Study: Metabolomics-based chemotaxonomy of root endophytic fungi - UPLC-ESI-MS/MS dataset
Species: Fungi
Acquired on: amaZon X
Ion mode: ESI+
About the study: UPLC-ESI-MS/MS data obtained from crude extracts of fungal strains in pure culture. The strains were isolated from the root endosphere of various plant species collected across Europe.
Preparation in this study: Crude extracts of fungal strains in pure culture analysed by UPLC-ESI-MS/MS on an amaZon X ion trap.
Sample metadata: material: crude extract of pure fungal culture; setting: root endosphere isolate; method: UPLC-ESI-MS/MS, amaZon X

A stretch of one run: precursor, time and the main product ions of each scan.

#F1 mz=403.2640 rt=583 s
#,peak_mz,height
1,135.1281,424
2,151.1124,5977
3,152.0747,651
4,167.1190,1143
5,168.9364,269
6,193.1304,1304
7,207.0456,255
8,208.0954,465
9,211.0927,1682
10,233.0618,223
11,235.0890,1061
12,247.0471,277
13,253.0739,10000
14,254.1226,1243
15,327.1668,285
16,337.9208,232
17,341.1489,347
18,357.1788,1368
19,358.2100,323
20,367.1755,285
21,385.2017,3352
22,386.2245,782

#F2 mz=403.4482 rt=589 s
#,peak_mz,height
1,151.1227,5732
2,152.1075,389
3,167.1327,1416
4,168.1802,322
5,169.0324,497
6,181.1069,284
7,193.1495,740
8,207.1081,416
9,211.1371,1971
10,212.0805,561
11,235.1451,752
12,247.1182,277
13,253.0821,10000
14,254.1342,1060
15,297.2031,299
16,305.1060,345
17,341.2773,1398
18,357.1473,872
19,358.0314,374
20,368.0965,276
21,385.1778,4456
22,386.1084,623

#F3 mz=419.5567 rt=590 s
#,peak_mz,height
1,219.0687,1197
2,219.9422,284
3,223.0539,1091
4,241.0332,10000
5,242.0911,1334
6,281.0714,286
7,304.9412,265
8,333.1195,2233
9,334.1667,673
10,335.1125,226
11,347.1022,306
12,356.9284,240
13,363.2031,267
14,375.1397,303
15,386.0898,239
16,393.1612,230
17,401.1943,1149
18,402.0381,205
19,402.2868,296

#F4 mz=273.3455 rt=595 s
#,peak_mz,height
1,107.1091,545
2,135.1256,325
3,175.0443,352
4,177.0629,2219
5,181.0765,382
6,189.0503,738
7,201.0787,329
8,203.0267,10000
9,204.0198,639
10,217.0658,571
11,219.0143,233
12,221.0517,3345
13,222.0392,302
14,227.0997,936
15,231.0806,2739
16,245.0645,552
17,255.1341,1047
18,256.1166,243

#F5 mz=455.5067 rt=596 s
#,peak_mz,height
1,147.1242,544
2,165.0590,737
3,177.0363,1653
4,203.0470,6333
5,203.9916,1116
6,205.1177,872
7,221.0382,1636
8,229.0768,628
9,231.1209,508
10,245.2494,515
11,247.1844,9766
12,248.1605,1242
13,273.1058,10000
14,274.1466,1696
15,288.0559,689
16,291.0660,2610
17,291.9177,635
18,309.8665,829
19,326.2717,1025
20,364.1500,511
21,433.1897,783
22,433.7056,1907

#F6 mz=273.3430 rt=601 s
#,peak_mz,height
1,107.1005,680
2,160.9892,265
3,175.0675,432
4,177.0764,3147
5,178.1330,213
6,181.0939,451
7,183.0888,250
8,189.0726,1049
9,203.0667,10000
10,204.0589,1142
11,213.0574,400
12,215.0049,247
13,217.0885,232
14,219.0340,510
15,221.0504,3525
16,222.0451,464
17,227.0454,587
18,231.1118,3267
19,232.1504,313
20,245.1141,790
21,246.0853,322
22,255.1273,1182

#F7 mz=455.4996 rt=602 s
#,peak_mz,height
1,177.0777,1320
2,198.8347,448
3,203.0701,3066
4,204.0312,498
5,205.1667,606
6,220.9879,1266
7,231.0264,447
8,245.1087,947
9,247.1486,10000
10,248.1727,1898
11,273.1310,7256
12,274.1048,1273
13,291.0945,1135
14,395.1580,567
15,409.2733,447
16,411.2223,833
17,425.0886,515
18,433.1822,4373
19,433.6591,1403
20,434.2629,828
21,437.2182,1229
22,439.2651,446

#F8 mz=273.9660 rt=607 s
#,peak_mz,height
1,152.9088,748
2,159.0625,856
3,177.0571,7368
4,181.0618,562
5,189.0818,1005
6,193.1384,649
7,203.0216,10000
8,204.1207,1317
9,219.0229,612
10,221.0085,5747
11,221.9958,929
12,227.0886,670
13,228.0245,355
14,229.1578,1143
15,231.0930,3638
16,231.8643,436
17,232.1347,925
18,245.1720,1086
19,247.1230,835
20,255.1284,1815
21,256.1516,588
22,257.1381,2344

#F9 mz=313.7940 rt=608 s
#,peak_mz,height
1,152.9906,701
2,185.1472,354
3,215.9908,526
4,224.9908,369
5,227.1467,468
6,230.8968,535
7,232.0111,10000
8,234.0533,688
9,253.0836,506
10,259.1468,410
11,269.0263,339
12,270.1382,416
13,278.2091,315
14,294.1727,2075
15,295.1101,2462

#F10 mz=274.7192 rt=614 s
#,peak_mz,height
1,107.0681,828
2,159.0194,473
3,175.0635,761
4,177.0729,6890
5,183.0654,466
6,189.0613,953
7,201.1063,858
8,203.0083,10000
9,204.0181,1261
10,205.1440,471
11,219.0723,792
12,221.0477,4192
13,222.0288,1172
14,227.0820,767
15,229.1220,589
16,231.1105,4119
17,232.1091,627
18,245.1195,1260
19,246.1575,547
20,247.1186,1434
21,255.0822,1033
22,257.1078,3293

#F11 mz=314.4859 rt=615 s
#,peak_mz,height
1,177.1086,617
2,178.0846,240
3,185.1153,234
4,199.0024,208
5,222.9896,236
6,232.0217,10000
7,233.0562,2311
8,234.0629,751
9,243.2704,376
10,269.1458,1298
11,270.1784,259
12,271.1267,522
13,272.0844,363
14,273.1173,529
15,273.8345,695
16,279.1057,362
17,295.1677,1597
18,297.0583,1143
19,298.0211,246
20,304.7293,305

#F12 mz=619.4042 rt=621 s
#,peak_mz,height
1,269.0775,778
2,313.1151,1824
3,329.0586,747
4,381.2506,1121
5,382.2713,522
6,463.2077,511
7,507.2061,802
8,513.2220,1104
9,531.3216,4607
10,532.2980,1403
11,539.3099,1210
12,557.2218,6826
13,558.2455,1860
14,575.2881,9341
15,576.1820,3091
16,577.2751,1163
17,583.1334,1178
18,584.1898,734
19,600.1371,612
20,601.1968,10000
21,602.1766,2932
22,603.2268,1461

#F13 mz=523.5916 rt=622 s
#,peak_mz,height
1,269.1490,1207
2,270.1273,205
3,313.1146,1121
4,314.1150,294
5,461.2160,812
6,479.2154,10000
7,480.2285,3032
8,481.2032,403
9,505.1752,3809
10,506.2064,1196
11,507.1542,507

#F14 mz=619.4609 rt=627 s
#,peak_mz,height
1,313.1382,635
2,365.1801,385
3,381.2123,945
4,382.1366,390
5,507.2030,485
6,513.2984,755
7,531.2405,3821
8,532.2650,1444
9,533.2217,359
10,539.2354,523
11,557.2130,3572
12,558.2316,1284
13,559.2684,338
14,575.2290,10000
15,576.2256,2216
16,577.2352,558
17,583.2271,828
18,584.1467,421
19,600.2208,535
20,601.2218,7446
21,602.1750,2009
22,603.1937,1068

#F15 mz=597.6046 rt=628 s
#,peak_mz,height
1,177.0941,348
2,315.1359,392
3,343.2574,455
4,385.1648,490
5,517.2302,1110
6,518.2622,655
7,533.2830,2072
8,534.2728,1678
9,535.2802,1770
10,536.2046,386
11,543.2225,2305
12,544.2028,877
13,551.2574,5122
14,552.1850,2081
15,560.2475,554
16,560.7472,379
17,561.2213,10000
18,562.2198,3464
19,578.1115,395
20,579.1962,4358
21,579.7402,1140
22,580.2048,1283

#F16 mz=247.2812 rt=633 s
#,peak_mz,height
1,121.0782,550
2,123.1098,473
3,131.0838,745
4,133.1242,627
5,135.1246,620
6,139.1269,1666
7,145.0603,473
8,149.1148,1962
9,151.1151,1021
10,159.0899,667
11,161.0819,398
12,163.1546,547
13,165.1063,387
14,173.0660,321
15,177.0882,1721
16,179.1116,2585
17,187.1414,1062
18,191.0833,688
19,201.1296,607
20,205.1093,2583
21,219.1599,10000
22,229.1370,817

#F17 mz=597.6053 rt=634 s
#,peak_mz,height
1,343.1967,633
2,447.2917,547
3,516.2355,563
4,517.3231,1226
5,518.2682,738
6,533.2299,3225
7,534.2911,1070
8,535.3126,2029
9,536.3279,804
10,543.2261,2438
11,544.2074,1136
12,551.2345,5615
13,552.2542,1932
14,560.6649,483
15,561.2054,10000
16,562.2036,4146
17,578.1720,646
18,579.2014,3921
19,579.7446,833
20,580.1643,1421
21,580.4058,489
22,581.2177,580

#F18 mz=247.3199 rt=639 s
#,peak_mz,height
1,109.1138,834
2,121.0718,527
3,123.0137,270
4,131.0569,486
5,133.0965,629
6,135.0858,559
7,139.0627,670
8,145.0562,335
9,149.0601,1595
10,151.1312,925
11,159.0939,1182
12,161.1891,273
13,163.1151,523
14,173.1077,585
15,177.1011,2404
16,179.0743,1893
17,187.0487,615
18,191.0693,392
19,201.0381,252
20,205.0899,2406
21,219.1429,10000
22,229.1041,1262

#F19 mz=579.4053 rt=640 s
#,peak_mz,height
1,271.0781,763
2,289.0848,740
3,339.1466,711
4,343.1717,580
5,383.2038,1182
6,385.1741,701
7,491.3497,542
8,517.2617,1178
9,518.2739,712
10,525.2820,527
11,533.2406,1599
12,534.2803,1146
13,535.2600,5298
14,536.2589,1353
15,537.2874,664
16,542.1664,558
17,543.2025,4785
18,544.2179,2081
19,551.2282,1224
20,560.2760,1163
21,561.1813,10000
22,562.1992,2878

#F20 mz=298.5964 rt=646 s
#,peak_mz,height
1,180.0218,4292
2,202.1769,1024
3,205.1138,1512
4,239.0831,777
5,247.0850,1691
6,261.1780,10000
7,270.3346,5527
8,279.1476,6265
9,279.8059,2484
10,280.1578,1041

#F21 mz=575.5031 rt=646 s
#,peak_mz,height
1,285.0738,823
2,311.2103,972
3,313.1204,947
4,337.1664,607
5,339.1449,1884
6,355.1894,2386
7,423.1572,663
8,467.2068,610
9,487.2475,2269
10,488.2096,590
11,503.2511,844
12,513.2422,2191
13,514.2393,684
14,515.2152,534
15,531.2552,7236
16,532.2314,2720
17,533.2304,915
18,541.1712,612
19,547.1928,2023
20,557.2048,10000
21,558.2100,3652
22,559.2125,1774

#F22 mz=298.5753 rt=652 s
#,peak_mz,height
1,183.1445,10000
2,184.1026,1143
3,251.2040,510
4,261.2188,580
5,279.1695,6626
6,280.1954,1126

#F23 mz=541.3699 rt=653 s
#,peak_mz,height
1,159.1169,1592
2,177.0925,2157
3,187.0844,1901
4,189.1012,2083
5,191.0359,1807
6,205.0641,1779
7,215.0797,9209
8,231.0995,4087
9,233.0990,1995
10,259.1270,7637
11,260.1185,2257
12,261.1178,5967
13,275.1219,1965
14,277.1328,3823
15,289.1025,10000
16,313.1476,2098
17,355.1948,3823
18,373.1496,5269
19,375.2831,1653
20,391.1429,2676
21,505.1772,1570
22,523.1794,3271

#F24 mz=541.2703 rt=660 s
#,peak_mz,height
1,187.0912,1042
2,191.0932,739
3,233.0698,654
4,245.0900,755
5,249.1459,823
6,259.0898,2661
7,261.1389,806
8,277.1003,834
9,289.1292,1010
10,353.1714,2031
11,354.1177,1516
12,365.1835,1060
13,373.1236,673
14,375.2838,1729
15,427.2455,1715
16,428.1362,1136
17,505.1988,3110
18,521.1925,945
19,522.3793,1367
20,522.8213,815
21,523.2253,10000
22,524.2274,2520

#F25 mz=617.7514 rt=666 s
#,peak_mz,height
1,329.0943,1934
2,349.1349,1917
3,363.1775,2637
4,365.1165,1479
5,379.2081,1752
6,421.2323,908
7,511.1199,988
8,529.2277,4785
9,530.2782,2047
10,531.2242,958
11,539.2297,853
12,555.2240,5776
13,556.1881,2201
14,557.2019,2284
15,573.2301,10000
16,574.2527,2373
17,575.2214,4065
18,581.2214,2462
19,582.2723,1453
20,599.1243,6025
21,600.1680,3152
22,601.1873,5898

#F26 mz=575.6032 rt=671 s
#,peak_mz,height
1,285.0885,571
2,295.1928,581
3,311.1888,501
4,313.1946,746
5,321.0956,1176
6,337.1583,1010
7,339.1269,1372
8,405.2206,506
9,455.2589,688
10,469.2936,537
11,487.2357,4963
12,488.2712,1971
13,495.3258,589
14,503.1731,651
15,513.2614,3496
16,514.1620,718
17,531.2087,10000
18,532.2072,3489
19,541.1854,756
20,557.2230,3665
21,558.1982,1819
22,559.2291,2620

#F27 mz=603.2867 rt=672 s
#,peak_mz,height
1,313.0975,2013
2,339.1905,1255
3,366.1220,749
4,367.1529,5767
5,368.1398,1595
6,383.1289,1046
7,451.1235,1124
8,495.0988,886
9,515.3225,5762
10,516.2419,1210
11,531.3079,866
12,532.3404,1076
13,541.2413,2495
14,542.2253,788
15,559.2459,10000
16,560.2202,2023
17,561.2220,1183
18,575.2657,2812
19,584.1367,755
20,585.2355,8926
21,586.1700,3225
22,587.2054,1116

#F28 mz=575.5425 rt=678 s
#,peak_mz,height
1,240.0549,412
2,241.0681,1272
3,285.0583,1448
4,313.1465,1483
5,314.1553,460
6,321.1514,1603
7,322.1462,440
8,337.1335,731
9,469.2998,425
10,487.3037,3833
11,488.2430,1229
12,489.2799,471
13,495.3228,355
14,513.2218,2485
15,514.2310,726
16,515.2386,296
17,531.2261,10000
18,532.2068,1930
19,539.1187,342
20,557.1798,2299
21,558.1322,661
22,559.1931,604

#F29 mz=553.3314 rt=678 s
#,peak_mz,height
1,177.0804,278
2,203.0660,746
3,221.0580,418
4,245.1348,1241
5,263.1213,1300
6,263.8078,288
7,273.1530,577
8,299.1343,322
9,473.3141,314
10,489.2583,504
11,490.2121,332
12,499.2509,607
13,507.2560,2135
14,508.2587,587
15,509.2708,346
16,515.3341,435
17,517.2042,5708
18,518.1918,2998
19,533.2903,1154
20,534.2769,602
21,535.1753,10000
22,536.1893,2080

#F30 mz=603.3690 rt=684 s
#,peak_mz,height
1,269.1373,500
2,313.1493,1991
3,314.1247,529
4,339.1945,1487
5,365.2092,922
6,367.1746,2695
7,383.2507,4653
8,384.2452,1356
9,407.1994,1109
10,409.1706,432
11,495.1532,640
12,515.2688,2107
13,516.2880,1118
14,541.2490,2216
15,542.2375,1130
16,559.2577,8174
17,560.1755,1924
18,575.1910,1998
19,576.3195,639
20,585.1977,10000
21,586.2098,4324
22,587.1704,522

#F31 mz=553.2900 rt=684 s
#,peak_mz,height
1,203.1112,620
2,245.1158,574
3,263.1063,811
4,273.1534,942
5,397.1718,2991
6,398.2136,1202
7,463.2632,561
8,474.2661,717
9,489.2338,776
10,499.2468,861
11,500.1799,601
12,507.2343,3562
13,508.2768,1925
14,515.2595,1967
15,517.2347,10000
16,518.2628,3625
17,532.9319,689
18,533.2444,4761
19,534.2251,3621
20,535.1848,9111
21,535.5197,720
22,536.2191,2534

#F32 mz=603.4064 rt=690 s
#,peak_mz,height
1,291.1232,552
2,312.1533,458
3,313.1339,2014
4,339.2466,866
5,365.2269,754
6,367.1601,1555
7,368.2053,848
8,383.2198,4470
9,384.1643,1533
10,451.1836,638
11,495.2015,1572
12,515.2014,2861
13,516.2739,1236
14,541.2743,2094
15,558.3359,503
16,559.2676,10000
17,560.2599,4387
18,575.2229,3008
19,584.2509,610
20,585.2519,9829
21,586.2372,2979
22,587.1671,616

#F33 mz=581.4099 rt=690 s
#,peak_mz,height
1,203.0443,1228
2,273.1399,2993
3,291.1304,1388
4,327.0927,1484
5,343.2024,2590
6,345.1935,5093
7,346.1800,1137
8,369.1671,1757
9,455.1390,2421
10,456.1561,1136
11,491.1533,1049
12,517.2065,2988
13,527.1887,1238
14,535.2178,3289
15,536.2436,1351
16,544.1632,1030
17,545.1561,3916
18,546.2223,2242
19,562.2192,1046
20,562.8530,1066
21,563.1941,10000
22,564.2545,2223

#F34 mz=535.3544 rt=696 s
#,peak_mz,height
1,273.1295,538
2,299.1428,707
3,341.1815,1190
4,342.1745,415
5,409.1073,261
6,447.2236,594
7,448.2771,251
8,471.3083,800
9,472.2687,429
10,473.2636,1310
11,474.2839,380
12,489.2346,1510
13,490.2572,650
14,491.3611,263
15,499.2477,1783
16,500.2216,427
17,507.2407,1176
18,508.2658,355
19,516.6789,325
20,517.1976,10000
21,517.7751,487
22,518.2170,2573

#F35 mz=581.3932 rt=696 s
#,peak_mz,height
1,203.0189,1262
2,273.1371,2974
3,291.1541,2024
4,327.1829,1605
5,335.1355,1064
6,343.1670,1473
7,345.1514,3052
8,369.1768,941
9,436.0656,917
10,455.2186,1493
11,473.1979,1038
12,502.2480,875
13,517.2050,1962
14,519.2219,950
15,527.2960,886
16,535.2481,2051
17,536.3165,1309
18,545.2556,5864
19,546.2030,2003
20,562.1573,1276
21,563.2018,10000
22,564.2237,2815

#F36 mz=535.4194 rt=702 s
#,peak_mz,height
1,273.0928,301
2,299.1530,515
3,315.1960,414
4,341.1714,769
5,397.1921,2715
6,398.1825,844
7,447.1892,626
8,471.3161,443
9,473.2727,1224
10,474.2070,302
11,489.2363,1704
12,490.2327,882
13,491.3337,597
14,499.2526,1162
15,500.2201,635
16,507.2159,1226
17,508.2423,285
18,515.2417,1997
19,516.2531,1398
20,517.2031,10000
21,518.1853,2739
22,533.1855,304

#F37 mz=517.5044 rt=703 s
#,peak_mz,height
1,245.1249,600
2,299.1502,760
3,300.1256,520
4,315.1359,741
5,341.1491,2842
6,342.1515,595
7,343.2040,827
8,367.1220,648
9,409.1010,961
10,415.0974,510
11,417.1959,1027
12,458.1079,518
13,471.2366,6533
14,472.2665,2247
15,473.2504,2524
16,475.2669,611
17,481.1580,650
18,489.2007,7437
19,490.1519,2233
20,499.1924,10000
21,500.2599,1986
22,501.2244,593

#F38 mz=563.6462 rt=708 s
#,peak_mz,height
1,259.1592,340
2,273.1450,667
3,327.1504,777
4,369.1505,820
5,370.1746,597
6,475.1993,536
7,476.2090,359
8,499.2585,564
9,500.3358,496
10,501.2891,1631
11,502.2617,597
12,517.2512,1234
13,518.1952,726
14,519.3391,300
15,527.2820,2090
16,528.2827,786
17,535.1812,1650
18,536.2256,700
19,545.2385,10000
20,546.1636,3184
21,546.5813,325
22,547.1962,580

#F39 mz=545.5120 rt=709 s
#,peak_mz,height
1,176.9909,705
2,259.0387,694
3,273.0238,921
4,285.0436,1072
5,299.1347,646
6,325.1810,776
7,327.1146,4128
8,353.2044,959
9,369.1617,3958
10,437.1695,1100
11,499.2113,4536
12,499.3333,1146
13,500.2137,2480
14,501.2456,2798
15,502.2500,692
16,503.1740,668
17,509.2723,1292
18,517.2344,10000
19,518.2468,2517
20,519.1732,672
21,527.2189,9731
22,528.2054,2029

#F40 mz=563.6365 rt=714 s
#,peak_mz,height
1,273.1347,469
2,327.2579,454
3,343.2535,577
4,369.2180,609
5,475.2175,330
6,499.2362,299
7,501.3134,1350
8,502.3390,587
9,517.2535,1799
10,518.2672,989
11,519.3204,375
12,527.2689,955
13,528.2841,522
14,535.2168,862
15,536.2603,455
16,545.2316,10000
17,546.2006,2937
18,547.1705,572

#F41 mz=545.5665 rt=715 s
#,peak_mz,height
1,271.1243,833
2,327.1600,2825
3,341.1925,1013
4,342.1656,556
5,369.2008,4104
6,370.1558,1597
7,393.1772,864
8,395.1359,607
9,423.1742,599
10,437.1659,782
11,443.2427,552
12,445.2300,606
13,463.2941,588
14,499.2976,2871
15,500.3166,1071
16,501.2684,1890
17,502.3260,860
18,503.2210,925
19,517.2682,10000
20,518.2188,3176
21,527.2383,7427
22,528.2319,3015

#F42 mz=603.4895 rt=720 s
#,peak_mz,height
1,269.1109,640
2,313.1340,2302
3,314.0886,236
4,323.1411,307
5,349.1771,1417
6,350.1929,233
7,365.2050,867
8,367.1839,220
9,487.3617,223
10,497.3273,220
11,515.2970,5723
12,516.2892,1941
13,517.3811,236
14,541.2536,3213
15,542.3003,1061
16,559.2811,10000
17,560.2733,3091
18,561.2484,697
19,567.2046,454
20,568.2527,453
21,585.2187,3901
22,586.2141,1310

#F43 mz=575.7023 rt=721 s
#,peak_mz,height
1,231.1435,456
2,240.9703,640
3,284.9905,1077
4,313.1900,1077
5,321.1539,1124
6,337.1075,490
7,339.1158,431
8,433.2719,443
9,487.2719,2362
10,488.2278,1788
11,513.2335,2515
12,514.1378,817
13,530.3969,539
14,531.2410,10000
15,532.2344,2954
16,533.3658,485
17,547.3024,575
18,557.2083,1940
19,558.0939,623
20,558.2897,467
21,559.1228,584
22,566.6179,684

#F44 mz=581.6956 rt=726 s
#,peak_mz,height
1,203.0379,1238
2,231.1665,468
3,245.0514,551
4,273.1203,3359
5,274.1169,853
6,291.1573,2554
7,292.0805,635
8,292.2842,502
9,327.1946,1093
10,501.3134,847
11,502.2102,461
12,517.2723,716
13,527.2950,873
14,528.2325,428
15,535.2719,2568
16,544.5882,372
17,545.2383,9697
18,546.2023,4026
19,547.1688,713
20,563.2064,10000
21,563.8187,660
22,564.2386,3684

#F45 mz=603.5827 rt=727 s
#,peak_mz,height
1,269.0845,1078
2,269.2073,301
3,270.0814,347
4,295.1735,207
5,313.1279,4033
6,314.1417,500
7,349.1973,1198
8,350.2287,320
9,365.1940,1083
10,478.2631,287
11,515.2817,5635
12,516.3393,1064
13,517.2721,402
14,541.3069,1638
15,542.2693,825
16,559.2535,10000
17,560.2606,3342
18,561.1221,322
19,567.2540,392
20,585.2068,2081
21,586.2198,668

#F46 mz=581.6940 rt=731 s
#,peak_mz,height
1,203.1003,725
2,273.1564,3230
3,274.1397,499
4,291.1419,2103
5,291.7912,477
6,292.2745,522
7,327.2292,845
8,369.2298,517
9,501.2743,587
10,517.2661,1431
11,519.3094,402
12,527.2784,2632
13,528.2092,1028
14,535.2953,3394
15,536.2509,1174
16,544.7396,520
17,545.2382,9219
18,545.8515,363
19,546.2333,3813
20,563.2310,10000
21,563.7078,580
22,564.1602,3503

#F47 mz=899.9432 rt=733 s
#,peak_mz,height
1,273.1426,2603
2,327.2083,1613
3,499.2202,1020
4,517.2324,1752
5,535.2565,1131
6,545.2452,4075
7,546.2455,1445
8,587.1526,994
9,593.1693,2517
10,595.1335,912
11,608.2412,3315
12,608.7522,1186
13,609.1813,10000
14,609.6616,3604
15,610.1659,2920
16,610.7240,1356
17,635.2549,2339
18,637.1691,9697
19,638.1835,3862
20,639.1490,2605
21,691.2599,923
22,883.3749,966

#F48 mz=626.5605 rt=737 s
#,peak_mz,height
1,273.1143,2482
2,291.1009,1613
3,292.1727,485
4,327.2536,984
5,369.2557,489
6,475.1445,736
7,501.2634,1239
8,502.2731,1121
9,517.2367,1225
10,518.2483,851
11,519.2433,668
12,527.1750,1194
13,528.1570,479
14,534.8490,471
15,535.2250,3547
16,536.2578,1665
17,537.2987,511
18,545.2084,10000
19,546.1931,3989
20,547.1649,432
21,563.1980,7607
22,564.1884,1628

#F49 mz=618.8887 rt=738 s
#,peak_mz,height
1,203.0272,711
2,223.0788,302
3,235.0778,879
4,273.1801,762
5,274.1599,299
6,277.1711,732
7,278.2336,347
8,295.1277,408
9,305.1124,1009
10,306.1473,376
11,365.0694,601
12,471.2843,309
13,489.2863,978
14,490.1684,294
15,557.1794,489
16,575.2338,2466
17,576.2100,509
18,585.2672,10000
19,586.3573,3230
20,599.3222,338
21,601.1529,1490
22,603.0858,357

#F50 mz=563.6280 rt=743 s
#,peak_mz,height
1,273.1362,397
2,327.1438,429
3,343.1986,955
4,369.1902,687
5,475.2389,213
6,501.2650,1342
7,502.2643,536
8,517.2309,1943
9,518.2589,668
10,519.2554,484
11,527.2411,674
12,528.2329,316
13,535.2139,936
14,536.3022,290
15,545.2185,10000
16,546.2356,3035
17,547.1625,630

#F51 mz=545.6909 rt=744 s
#,peak_mz,height
1,271.1132,788
2,285.1670,731
3,299.2904,773
4,327.1967,1384
5,341.2502,1516
6,343.1992,948
7,369.1767,2800
8,370.1898,875
9,393.2267,1083
10,423.2411,725
11,437.0853,901
12,443.2428,792
13,445.2220,1305
14,447.2664,688
15,461.2749,850
16,463.2036,667
17,499.2403,1187
18,501.2283,1906
19,517.2441,10000
20,518.2146,2864
21,527.2131,7891
22,528.2128,2925

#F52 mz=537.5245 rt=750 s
#,peak_mz,height
1,177.0822,667
2,247.1737,3276
3,248.1967,294
4,273.1129,319
5,301.2879,360
6,343.2224,795
7,449.2932,226
8,475.2537,374
9,501.2834,938
10,502.3150,624
11,509.2338,221
12,519.2625,10000
13,520.2583,3816
14,521.2545,447

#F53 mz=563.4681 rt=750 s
#,peak_mz,height
1,177.0797,460
2,273.1041,883
3,327.1873,420
4,343.1779,751
5,344.1827,260
6,369.1943,354
7,370.1756,214
8,393.1476,211
9,475.1505,220
10,501.2769,1317
11,502.2299,646
12,517.1979,1968
13,518.3229,1389
14,519.3102,437
15,527.2065,644
16,528.2415,341
17,535.2631,1072
18,536.2670,473
19,544.3513,257
20,545.2197,10000
21,546.2126,3367

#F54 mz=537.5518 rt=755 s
#,peak_mz,height
1,177.1398,767
2,247.1358,3494
3,248.1535,339
4,273.0951,243
5,291.1475,256
6,301.1430,327
7,343.2298,801
8,344.1968,242
9,369.2555,226
10,491.3224,384
11,501.2455,1064
12,502.2969,627
13,519.2656,10000
14,520.2469,3066
15,521.2578,248

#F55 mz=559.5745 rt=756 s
#,peak_mz,height
1,269.1327,627
2,313.1164,987
3,323.2681,615
4,365.2602,1093
5,515.2711,10000
6,516.2751,3638
7,517.2780,593
8,541.2521,2722
9,542.2509,880

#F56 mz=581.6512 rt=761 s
#,peak_mz,height
1,177.1125,447
2,203.0085,492
3,273.1419,2729
4,274.0940,762
5,291.1511,1803
6,292.0380,357
7,327.1783,1431
8,328.2001,463
9,501.2737,1274
10,502.3078,1009
11,517.2238,1011
12,519.2816,367
13,527.2267,1041
14,535.2490,1646
15,535.9918,409
16,536.2336,488
17,537.2050,718
18,545.2471,10000
19,546.1808,4443
20,563.1948,9067
21,563.8094,845
22,564.1834,2876

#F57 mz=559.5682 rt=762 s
#,peak_mz,height
1,313.1629,889
2,369.2316,786
3,387.0881,856
4,389.2974,1152
5,407.2309,751
6,409.0539,765
7,416.1155,760
8,457.2823,1067
9,497.3029,910
10,499.2577,919
11,501.1133,969
12,501.5864,897
13,513.3252,1326
14,515.2808,10000
15,516.2002,1107
16,517.2245,1958
17,527.2687,1521
18,541.2501,6714
19,542.1144,1267
20,542.3264,1180
21,544.2418,1119
22,545.1608,1388

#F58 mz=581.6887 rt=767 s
#,peak_mz,height
1,203.0840,757
2,273.1481,2903
3,291.1324,1844
4,327.1787,883
5,475.4297,485
6,501.3004,1603
7,502.3627,637
8,517.2971,721
9,518.2449,671
10,519.2962,1427
11,527.2212,1003
12,528.2355,530
13,535.2894,2437
14,536.2614,1017
15,537.2642,4414
16,545.1937,9521
17,546.2692,3887
18,547.2613,2056
19,563.1965,10000
20,563.6791,646
21,564.1749,3384
22,565.1649,1114

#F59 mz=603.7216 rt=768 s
#,peak_mz,height
1,269.1106,1479
2,270.1674,487
3,313.1501,3372
4,314.1274,601
5,349.2350,1130
6,365.1857,762
7,366.2162,376
8,367.2245,864
9,515.3190,5176
10,516.3217,2159
11,517.3251,2698
12,541.2983,3076
13,542.2420,1042
14,543.2698,1886
15,559.2902,10000
16,560.2440,3320
17,561.2665,5698
18,567.2808,541
19,569.2542,405
20,585.1976,2491
21,586.2383,608
22,587.2383,2299

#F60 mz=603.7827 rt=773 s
#,peak_mz,height
1,269.1287,1351
2,313.1235,2910
3,314.1437,495
4,349.2520,1094
5,350.1292,406
6,365.2108,983
7,367.1611,322
8,393.1143,211
9,515.2936,3855
10,516.3088,1454
11,517.3634,1229
12,525.2487,461
13,541.2438,2090
14,542.2516,1111
15,543.2703,1016
16,559.2671,10000
17,560.2522,2937
18,561.2565,2600
19,567.2517,373
20,585.2385,2678
21,586.1320,845
22,587.2041,521

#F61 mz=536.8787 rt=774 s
#,peak_mz,height
1,177.1321,440
2,245.0983,4587
3,246.2056,690
4,247.1992,1255
5,299.1967,887
6,301.2007,461
7,343.2273,688
8,355.2313,422
9,369.2100,576
10,379.1315,664
11,381.1274,576
12,465.2992,478
13,473.2931,365
14,475.2423,809
15,491.2314,713
16,492.2662,1047
17,493.3831,434
18,501.2863,1241
19,517.2767,1663
20,518.2725,1104
21,519.2637,10000
22,520.2427,3420

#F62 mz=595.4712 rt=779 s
#,peak_mz,height
1,261.1219,438
2,437.2062,3889
3,438.1632,864
4,439.2144,305
5,465.2475,288
6,481.1538,485
7,514.1688,289
8,533.2087,213
9,551.2329,10000
10,552.2837,3914
11,553.2971,801
12,577.3463,418

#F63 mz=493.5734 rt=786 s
#,peak_mz,height
1,149.0794,2859
2,151.1519,1126
3,177.0479,4534
4,193.1015,825
5,247.1284,1531
6,255.1027,1079
7,273.1139,630
8,297.2308,1553
9,299.2224,1188
10,301.1833,9746
11,302.2017,1783
12,307.2044,1100
13,325.2098,10000
14,326.1997,2275
15,339.1684,1533
16,341.1599,1796
17,343.2516,1359
18,367.1480,4360
19,368.1974,895
20,465.3149,705
21,475.2869,7456
22,476.2019,972
